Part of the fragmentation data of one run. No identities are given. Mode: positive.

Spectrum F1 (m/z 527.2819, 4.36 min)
(188.043,13)
(200.071,92)
(201.073,12)
(229.118,12)
(229.151,67)
(230.156,12)
(244.134,11)
(271.144,45)
(299.138,100)
(300.137,31)

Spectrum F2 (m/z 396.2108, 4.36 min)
(159.090,29)
(214.092,18)
(229.153,100)
(230.156,38)
(258.063,19)
(309.142,19)
(325.144,29)
(326.148,31)
(353.132,32)
(394.173,23)

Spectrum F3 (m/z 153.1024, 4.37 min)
(125.111,19)
(153.102,100)

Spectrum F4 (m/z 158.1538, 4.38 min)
(102.089,15)
(155.757,6)
(158.156,100)

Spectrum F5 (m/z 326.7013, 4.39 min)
(169.064,29)
(185.168,40)
(195.147,21)
(211.145,27)
(215.137,27)
(244.130,100)
(261.194,26)
(309.235,21)
(311.113,31)
(311.206,35)

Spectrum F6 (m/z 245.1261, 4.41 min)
(172.119,100)

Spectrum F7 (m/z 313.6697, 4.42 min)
(86.103,12)
(116.070,100)
(146.038,17)
(155.074,10)
(212.148,10)
(250.083,13)
(273.129,31)
(274.139,19)
(301.131,25)
(302.121,11)

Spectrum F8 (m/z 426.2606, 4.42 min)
(116.071,12)
(120.082,14)
(184.133,14)
(195.106,13)
(215.138,100)
(216.143,23)
(229.153,11)
(244.140,12)
(309.179,21)
(310.189,10)

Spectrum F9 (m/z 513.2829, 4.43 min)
(116.068,24)
(138.132,15)
(171.086,19)
(171.148,18)
(177.136,15)
(226.114,18)
(245.114,100)
(342.191,18)
(393.159,16)
(455.254,20)

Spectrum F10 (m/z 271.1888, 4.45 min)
(137.021,11)
(199.143,10)
(211.145,8)
(235.802,6)
(254.241,10)
(271.188,100)

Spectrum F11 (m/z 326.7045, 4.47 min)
(99.079,18)
(116.079,20)
(132.087,18)
(185.166,76)
(186.169,17)
(213.132,22)
(213.161,24)
(244.099,32)
(244.123,100)
(245.131,23)

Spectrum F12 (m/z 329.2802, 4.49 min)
(167.147,6)
(185.153,13)
(186.166,6)
(193.094,7)
(213.170,10)
(219.050,6)
(244.135,13)
(245.116,8)
(309.187,7)
(329.284,100)

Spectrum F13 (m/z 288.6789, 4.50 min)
(110.064,23)
(116.073,100)
(134.035,14)
(183.140,11)
(189.045,12)
(213.103,11)
(223.081,13)
(223.128,19)
(251.150,18)
(271.138,12)

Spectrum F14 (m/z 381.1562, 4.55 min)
(105.039,39)
(118.088,33)
(160.053,15)
(178.057,15)
(211.142,19)
(245.120,17)
(280.151,15)
(343.186,18)
(344.178,21)
(381.157,100)

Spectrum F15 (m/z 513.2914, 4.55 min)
(168.114,12)
(199.149,15)
(229.160,35)
(245.114,100)
(246.115,16)
(283.122,15)
(359.231,16)
(376.199,11)
(414.231,14)
(455.284,17)

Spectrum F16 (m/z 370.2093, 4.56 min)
(132.100,23)
(206.057,18)
(211.151,17)
(229.124,21)
(229.157,100)
(230.160,29)
(273.134,89)
(301.132,89)
(302.126,23)
(305.166,28)

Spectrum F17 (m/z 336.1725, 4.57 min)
(171.112,29)
(172.106,18)
(211.116,28)
(238.189,29)
(263.135,19)
(266.038,21)
(274.176,21)
(275.096,19)
(303.127,17)
(336.173,100)

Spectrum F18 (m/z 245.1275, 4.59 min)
(113.094,83)
(132.106,100)
(136.093,79)
(189.139,100)
(224.020,92)
(226.815,100)

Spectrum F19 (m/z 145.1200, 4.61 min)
(89.057,19)
(90.061,4)
(101.056,9)
(103.071,10)
(109.101,12)
(115.075,4)
(124.012,2)
(145.121,100)

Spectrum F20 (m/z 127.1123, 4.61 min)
(109.100,15)
(127.112,100)

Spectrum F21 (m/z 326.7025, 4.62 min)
(86.097,19)
(185.159,33)
(200.097,14)
(213.154,30)
(221.092,14)
(237.097,18)
(238.124,18)
(239.119,33)
(244.129,100)
(310.210,15)

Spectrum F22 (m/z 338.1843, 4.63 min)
(166.095,61)
(172.061,68)
(193.070,84)
(218.095,64)
(231.083,80)
(247.130,100)
(255.137,59)
(284.155,62)
(319.270,84)
(319.293,67)

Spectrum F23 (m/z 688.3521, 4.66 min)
(183.150,26)
(211.145,64)
(229.155,50)
(240.079,46)
(268.070,40)
(326.207,100)
(335.152,90)
(363.147,50)
(573.291,44)
(688.344,51)

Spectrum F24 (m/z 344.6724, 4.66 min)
(116.059,45)
(116.074,90)
(118.084,51)
(215.132,24)
(226.136,24)
(229.155,40)
(240.080,36)
(288.151,24)
(335.151,100)
(336.153,43)

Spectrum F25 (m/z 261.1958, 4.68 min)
(123.093,11)
(126.965,10)
(155.078,12)
(162.126,8)
(203.147,12)
(207.130,8)
(211.031,9)
(239.006,8)
(245.168,6)
(261.196,100)

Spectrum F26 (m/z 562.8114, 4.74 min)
(118.088,50)
(171.145,31)
(199.141,24)
(227.103,33)
(229.157,34)
(249.159,23)
(295.164,53)
(296.160,24)
(344.181,100)
(472.294,20)

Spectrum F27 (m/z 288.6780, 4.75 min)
(86.098,38)
(110.074,64)
(116.074,85)
(173.084,55)
(176.099,63)
(191.055,40)
(242.150,100)
(243.155,57)
(243.180,38)
(251.146,59)

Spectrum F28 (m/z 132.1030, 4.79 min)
(86.101,24)
(90.903,11)
(105.072,13)
(114.973,8)
(127.062,12)
(132.104,100)

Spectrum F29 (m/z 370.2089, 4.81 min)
(188.045,10)
(229.108,11)
(229.154,94)
(230.160,15)
(231.130,11)
(232.131,10)
(273.134,100)
(274.137,18)
(301.127,38)
(302.125,17)

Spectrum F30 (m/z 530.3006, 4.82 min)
(86.101,19)
(120.087,18)
(155.081,27)
(188.077,24)
(229.155,100)
(232.176,21)
(283.180,18)
(422.713,21)
(525.349,20)
(530.301,98)

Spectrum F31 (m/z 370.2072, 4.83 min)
(109.097,21)
(209.123,17)
(219.081,17)
(229.156,100)
(230.161,32)
(233.120,20)
(238.095,22)
(273.123,29)
(273.195,17)
(301.125,19)

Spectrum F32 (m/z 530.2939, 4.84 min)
(127.090,20)
(166.078,19)
(178.040,23)
(222.065,20)
(229.154,100)
(261.126,19)
(283.996,18)
(308.142,19)
(470.307,19)
(530.296,54)

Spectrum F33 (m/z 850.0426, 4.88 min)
(209.957,8)
(243.118,8)
(260.972,8)
(288.016,8)
(319.930,16)
(451.968,10)
(564.979,8)
(676.007,11)
(808.027,100)
(809.019,33)

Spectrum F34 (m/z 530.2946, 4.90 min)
(120.086,14)
(174.128,20)
(215.143,18)
(229.153,100)
(269.170,13)
(281.022,14)
(302.143,12)
(315.212,19)
(491.014,12)
(530.289,49)

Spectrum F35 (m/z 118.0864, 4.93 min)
(117.357,7)
(118.015,11)
(118.086,100)
(118.123,15)
(118.167,6)
(118.206,9)
(118.521,4)
(118.541,3)

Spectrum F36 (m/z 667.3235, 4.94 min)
(185.071,4)
(213.064,7)
(264.113,45)
(265.111,9)
(266.120,2)
(292.108,100)
(293.109,15)
(667.323,2)

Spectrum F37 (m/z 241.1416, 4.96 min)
(87.063,12)
(87.084,8)
(155.068,18)
(159.147,8)
(181.124,100)
(182.118,16)
(197.122,12)
(219.063,11)
(225.128,11)
(235.107,8)

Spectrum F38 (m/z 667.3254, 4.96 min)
(167.060,7)
(195.047,5)
(213.067,6)
(245.114,5)
(264.110,44)
(265.124,10)
(292.107,100)
(293.102,18)
(453.127,4)
(585.844,4)

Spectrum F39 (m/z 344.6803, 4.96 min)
(86.097,17)
(116.073,68)
(117.078,22)
(250.058,16)
(255.180,9)
(267.090,8)
(268.074,22)
(279.084,12)
(335.147,100)
(336.148,21)

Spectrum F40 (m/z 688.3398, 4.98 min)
(183.151,28)
(229.151,28)
(250.052,35)
(268.073,98)
(326.160,27)
(326.210,100)
(335.152,73)
(363.145,51)
(573.279,38)
(688.337,26)

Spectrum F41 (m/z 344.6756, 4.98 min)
(116.068,30)
(142.917,20)
(186.139,18)
(213.089,28)
(249.140,19)
(250.060,21)
(268.068,63)
(301.107,23)
(302.173,20)
(335.156,100)

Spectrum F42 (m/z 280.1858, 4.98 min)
(90.066,16)
(211.268,3)
(215.022,9)
(233.198,15)
(251.116,25)
(258.025,10)
(260.198,12)
(278.196,11)
(280.184,100)

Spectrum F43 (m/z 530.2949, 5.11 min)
(86.099,46)
(129.102,18)
(173.128,18)
(199.181,100)
(227.174,61)
(229.153,27)
(231.150,17)
(318.177,47)
(389.252,17)
(446.277,24)

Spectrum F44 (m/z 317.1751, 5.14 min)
(105.069,12)
(130.051,14)
(164.038,11)
(251.233,4)
(252.161,8)
(269.132,23)
(280.265,17)
(298.277,13)
(315.157,21)
(317.178,100)

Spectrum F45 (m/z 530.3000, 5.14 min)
(86.099,33)
(199.179,100)
(200.183,46)
(226.117,28)
(227.173,44)
(229.164,33)
(314.198,27)
(318.167,30)
(419.194,27)
(530.300,46)

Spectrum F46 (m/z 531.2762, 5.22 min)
(118.089,17)
(119.086,100)
(120.091,37)
(187.149,17)
(217.123,18)
(229.152,16)
(264.135,17)
(411.171,16)
(415.228,17)
(531.282,40)

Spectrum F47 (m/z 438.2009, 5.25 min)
(185.116,43)
(211.150,100)
(251.112,31)
(291.185,38)
(295.189,33)
(296.233,41)
(359.250,45)
(381.139,41)
(413.034,31)
(436.249,66)

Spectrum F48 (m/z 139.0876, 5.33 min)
(97.074,63)
(98.989,88)
(109.084,100)

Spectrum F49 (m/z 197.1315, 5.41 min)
(109.105,31)
(141.133,24)
(169.110,33)
(169.134,100)
(180.088,38)

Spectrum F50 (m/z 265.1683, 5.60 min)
(122.078,14)
(123.083,14)
(187.117,13)
(215.011,10)
(265.166,100)

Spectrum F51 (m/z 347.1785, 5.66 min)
(102.094,82)
(110.060,100)
(116.049,79)
(116.072,100)
(248.084,75)
(291.121,92)
(302.162,72)
(303.178,69)
(311.128,98)
(345.094,79)

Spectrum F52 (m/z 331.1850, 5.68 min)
(128.107,6)
(133.026,11)
(166.056,10)
(232.142,10)
(276.161,19)
(282.884,9)
(301.965,6)
(315.206,9)
(329.353,11)
(331.188,100)

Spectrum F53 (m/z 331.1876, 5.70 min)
(120.962,11)
(142.945,16)
(219.105,5)
(223.067,6)
(276.164,8)
(277.735,3)
(284.201,7)
(307.090,6)
(331.188,100)

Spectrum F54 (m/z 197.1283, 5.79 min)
(124.072,21)
(149.098,21)
(169.136,100)
(169.987,19)

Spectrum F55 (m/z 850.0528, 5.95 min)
(223.100,14)
(302.147,17)
(312.158,14)
(320.926,13)
(395.201,18)
(543.969,15)
(563.970,14)
(807.993,100)
(809.015,36)
(850.053,89)

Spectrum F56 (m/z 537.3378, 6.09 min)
(120.089,8)
(161.075,9)
(165.078,8)
(178.116,8)
(187.145,13)
(193.130,8)
(227.174,9)
(228.171,14)
(395.217,8)
(537.340,100)

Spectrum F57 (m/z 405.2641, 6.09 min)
(187.072,11)
(207.001,18)
(336.162,11)
(364.988,8)
(379.205,11)
(403.246,12)
(405.260,100)

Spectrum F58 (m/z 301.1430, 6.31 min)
(298.105,100)

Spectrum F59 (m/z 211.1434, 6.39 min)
(155.152,7)
(166.131,6)
(183.153,11)
(211.141,100)

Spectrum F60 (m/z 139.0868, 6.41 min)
(76.043,18)
(121.079,20)
(122.081,21)
(139.083,100)

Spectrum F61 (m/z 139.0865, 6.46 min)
(121.076,15)
(139.087,100)

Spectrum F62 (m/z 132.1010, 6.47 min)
(86.099,18)
(132.102,100)

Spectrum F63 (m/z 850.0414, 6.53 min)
(161.035,12)
(235.976,12)
(318.168,10)
(359.929,11)
(399.313,12)
(444.261,10)
(450.955,15)
(675.984,19)
(807.995,100)
(850.042,27)

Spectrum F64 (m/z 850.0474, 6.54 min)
(270.106,9)
(339.946,12)
(374.189,8)
(482.326,8)
(534.188,12)
(571.348,8)
(696.032,9)
(807.996,100)
(808.978,24)
(850.048,47)

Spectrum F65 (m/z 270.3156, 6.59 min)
(220.125,100)
(253.211,100)

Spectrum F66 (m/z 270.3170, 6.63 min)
(86.036,2)
(270.314,100)

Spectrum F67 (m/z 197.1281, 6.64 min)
(97.081,8)
(124.121,8)
(140.955,5)
(169.131,6)
(180.081,6)
(190.988,1)
(197.131,100)

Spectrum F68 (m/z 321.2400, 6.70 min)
(85.102,78)
(105.070,100)
(209.175,61)
(248.040,37)
(305.236,33)
(319.034,67)

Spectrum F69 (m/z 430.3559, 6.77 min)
(129.102,22)
(169.095,21)
(192.848,22)
(193.050,21)
(267.273,18)
(297.073,20)
(341.308,64)
(341.336,27)
(369.298,36)
(430.351,100)

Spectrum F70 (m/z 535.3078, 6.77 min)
(176.992,52)
(194.998,100)
(197.000,16)
(259.108,17)
(340.099,18)
(341.293,33)
(342.309,27)
(389.314,17)
(443.250,39)
(461.256,38)

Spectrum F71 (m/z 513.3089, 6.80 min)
(109.101,7)
(247.061,7)
(260.103,6)
(341.242,6)
(341.304,100)
(342.310,32)
(477.299,20)
(495.294,5)
(495.324,5)
(496.313,6)

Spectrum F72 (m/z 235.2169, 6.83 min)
(123.094,15)
(177.076,4)
(178.082,5)
(180.067,4)
(235.217,100)

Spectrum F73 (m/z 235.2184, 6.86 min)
(234.216,7)
(235.101,15)
(235.167,9)
(235.212,100)

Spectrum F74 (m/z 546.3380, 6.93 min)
(263.043,30)
(264.051,17)
(319.107,20)
(320.103,13)
(375.173,100)
(376.182,21)
(431.232,49)
(432.233,9)
(487.296,88)
(488.291,31)

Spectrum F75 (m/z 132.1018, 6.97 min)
(86.060,4)
(86.091,4)
(87.102,9)
(121.964,14)
(132.105,100)

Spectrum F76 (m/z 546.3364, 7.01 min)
(263.046,40)
(319.119,23)
(375.168,100)
(376.169,19)
(431.201,34)
(431.239,16)
(487.223,20)
(487.298,66)
(488.312,23)
(544.232,22)

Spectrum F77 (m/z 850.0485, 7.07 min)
(237.940,16)
(244.125,16)
(263.127,12)
(266.120,15)
(411.934,19)
(488.282,12)
(551.508,11)
(807.993,100)
(809.014,31)
(850.037,30)

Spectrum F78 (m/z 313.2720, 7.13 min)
(121.100,58)
(171.017,52)
(172.143,100)
(183.193,48)
(257.239,74)
(308.075,39)
(311.291,77)

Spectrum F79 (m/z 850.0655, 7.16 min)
(222.104,13)
(299.263,12)
(299.921,18)
(304.944,13)
(359.937,23)
(675.987,18)
(715.890,14)
(807.893,14)
(808.008,100)
(809.012,25)

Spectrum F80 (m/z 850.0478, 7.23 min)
(187.144,25)
(201.129,20)
(239.248,21)
(332.120,18)
(675.994,20)
(694.014,28)
(808.002,100)
(808.437,20)
(808.960,19)
(809.014,57)

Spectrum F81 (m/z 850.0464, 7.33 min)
(175.987,11)
(248.916,9)
(268.162,9)
(319.263,8)
(417.143,8)
(451.911,8)
(675.989,24)
(807.993,100)
(809.018,13)
(850.042,31)

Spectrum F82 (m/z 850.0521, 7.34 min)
(228.916,11)
(232.928,11)
(238.960,13)
(240.132,13)
(301.162,12)
(496.021,15)
(516.237,16)
(563.964,13)
(808.010,100)
(808.992,40)

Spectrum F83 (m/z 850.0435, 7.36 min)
(175.994,19)
(318.939,15)
(403.100,11)
(441.126,11)
(451.944,11)
(563.958,15)
(675.988,15)
(765.969,11)
(808.015,100)
(808.993,33)

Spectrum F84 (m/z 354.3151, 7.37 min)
(77.008,10)
(95.015,15)
(142.949,14)
(313.307,9)
(315.139,10)
(319.305,15)
(331.301,44)
(332.301,17)
(333.245,11)
(354.317,100)

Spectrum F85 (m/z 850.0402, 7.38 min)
(227.177,12)
(236.962,14)
(245.941,15)
(319.931,16)
(655.960,15)
(675.979,21)
(807.889,25)
(807.997,100)
(808.980,26)
(809.011,27)

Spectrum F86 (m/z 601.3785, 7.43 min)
(163.087,22)
(267.126,100)
(323.176,90)
(415.163,35)
(433.185,53)
(471.234,22)
(489.251,22)
(527.292,33)
(528.333,23)
(545.303,29)

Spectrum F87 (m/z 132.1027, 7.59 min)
(86.098,42)
(132.104,100)

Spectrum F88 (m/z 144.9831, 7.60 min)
(121.969,67)
(144.981,100)

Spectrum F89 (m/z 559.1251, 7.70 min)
(97.105,100)
(198.841,63)
(225.042,70)
(225.067,59)
(299.089,63)
(301.050,77)
(432.120,58)
(444.877,53)
(448.130,70)
(504.848,62)

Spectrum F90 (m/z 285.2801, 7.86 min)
(125.062,21)
(130.089,10)
(195.182,25)
(201.172,12)
(258.279,36)
(264.021,43)
(269.168,28)
(285.284,100)

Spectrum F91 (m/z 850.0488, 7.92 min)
(174.998,14)
(274.931,16)
(359.943,18)
(490.254,13)
(675.983,19)
(765.967,15)
(807.971,48)
(808.017,100)
(808.975,51)
(850.049,24)

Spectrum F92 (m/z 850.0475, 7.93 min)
(300.932,17)
(307.977,17)
(381.300,16)
(549.481,16)
(675.977,26)
(735.458,17)
(807.942,33)
(808.013,100)
(809.005,16)
(850.044,60)

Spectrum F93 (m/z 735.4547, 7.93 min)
(184.082,10)
(199.091,7)
(344.228,6)
(381.300,22)
(415.181,7)
(543.274,10)
(547.105,7)
(732.495,7)
(733.417,7)
(735.447,100)

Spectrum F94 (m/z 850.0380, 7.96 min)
(245.955,9)
(339.935,18)
(468.292,9)
(563.907,9)
(563.953,15)
(663.406,9)
(807.915,17)
(808.001,100)
(808.988,15)
(850.038,39)

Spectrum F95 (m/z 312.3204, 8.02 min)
(81.069,24)
(107.080,17)
(177.163,23)
(202.101,26)
(251.114,20)
(252.890,19)
(256.272,45)
(259.242,20)
(270.278,43)
(312.323,100)

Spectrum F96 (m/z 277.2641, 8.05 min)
(107.971,4)
(184.893,4)
(262.206,6)
(277.262,100)

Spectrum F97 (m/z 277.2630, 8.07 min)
(176.189,4)
(192.085,3)
(205.092,8)
(259.097,7)
(261.118,7)
(277.262,100)

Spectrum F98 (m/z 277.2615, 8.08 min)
(123.088,14)
(217.120,21)
(277.265,100)

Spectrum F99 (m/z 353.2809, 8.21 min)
(117.070,15)
(121.059,11)
(137.131,9)
(142.951,16)
(251.153,10)
(285.007,9)
(294.260,13)
(331.299,13)
(351.326,10)
(353.278,100)

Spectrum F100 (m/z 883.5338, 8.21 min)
(219.160,2)
(229.934,2)
(301.181,2)
(527.301,4)
(564.422,3)
(605.344,5)
(606.341,2)
(843.984,4)
(881.521,4)
(883.532,100)

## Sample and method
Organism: Staphylococcus hominis
Instrument: maXis
Sample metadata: setting: healthy human skin isolate; material: bacterial culture supernatant extract; medium: Tryptic Soy Broth; extract: methanol
Study: Staphylococcus healthy skin isolates
MassIVE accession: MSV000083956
